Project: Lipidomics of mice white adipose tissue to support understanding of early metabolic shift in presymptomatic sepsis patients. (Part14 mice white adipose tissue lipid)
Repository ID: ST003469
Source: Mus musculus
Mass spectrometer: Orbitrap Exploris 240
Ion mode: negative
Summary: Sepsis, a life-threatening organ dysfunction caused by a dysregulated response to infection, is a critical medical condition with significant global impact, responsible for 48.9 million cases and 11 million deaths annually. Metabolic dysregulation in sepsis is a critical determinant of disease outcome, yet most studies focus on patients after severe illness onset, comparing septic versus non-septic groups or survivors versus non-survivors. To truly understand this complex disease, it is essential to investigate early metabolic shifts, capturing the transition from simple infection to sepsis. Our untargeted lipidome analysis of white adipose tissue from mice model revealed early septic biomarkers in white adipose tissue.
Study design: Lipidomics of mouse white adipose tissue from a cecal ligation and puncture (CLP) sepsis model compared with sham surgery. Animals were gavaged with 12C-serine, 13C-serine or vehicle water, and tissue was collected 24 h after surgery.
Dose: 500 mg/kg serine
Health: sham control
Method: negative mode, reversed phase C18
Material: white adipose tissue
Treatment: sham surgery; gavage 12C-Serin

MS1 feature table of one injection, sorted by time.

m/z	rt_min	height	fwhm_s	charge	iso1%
219.845	13.84	3.2e5	16	-	-
207.837	13.84	2.7e5	14	-	-
1255.150	13.84	1.3e5	5	-	-
209.834	13.84	1.0e5	13	-	-
1174.107	13.84	8.6e4	5	1	88
205.840	13.85	2.8e5	14	-	-
263.889	13.85	2.0e5	15	-	-
221.889	13.85	1.1e5	14	-	-
1176.103	13.85	1.0e5	5	1	70
638.573	13.86	4.4e5	4	1	47
1388.005	13.86	2.7e5	4	1	122
628.544	13.86	1.6e5	3	1	53
1101.255	13.86	1.5e5	4	1	102
1379.108	13.86	1.5e5	4	-	-
1328.035	13.86	1.3e5	3	1	99
1174.227	13.86	9.2e4	3	-	-
1414.080	13.86	8.1e4	7	-	-
1093.220	13.87	6.4e5	4	1	70
1235.144	13.87	6.1e5	4	1	119
1091.221	13.87	5.1e5	4	-	-
1390.003	13.87	4.9e5	4	1	96
1400.032	13.87	2.8e5	4	1	75
1155.170	13.87	2.2e5	4	-	-
1380.108	13.87	2.1e5	3	1	82
1121.242	13.87	2.1e5	5	1	50
1060.242	13.87	1.6e5	4	-	-
1398.033	13.87	1.5e5	4	1	125
1144.134	13.87	1.4e5	3	-	-
655.563	13.87	1.3e5	4	-	-
567.088	13.87	1.2e5	4	-	-
803.105	13.87	1.2e5	4	-	-
971.189	13.87	1.1e5	3	-	-
1379.980	13.87	9.5e4	4	1	113
255.822	13.87	9.4e4	14	-	-
893.156	13.87	9.3e4	3	1	68
1057.045	13.87	8.0e4	9	-	-
341.049	13.88	1.2e5	8	-	-
219.892	13.88	9.5e4	8	-	-
805.104	13.88	8.4e4	3	-	-
215.868	13.89	2.3e5	15	-	-
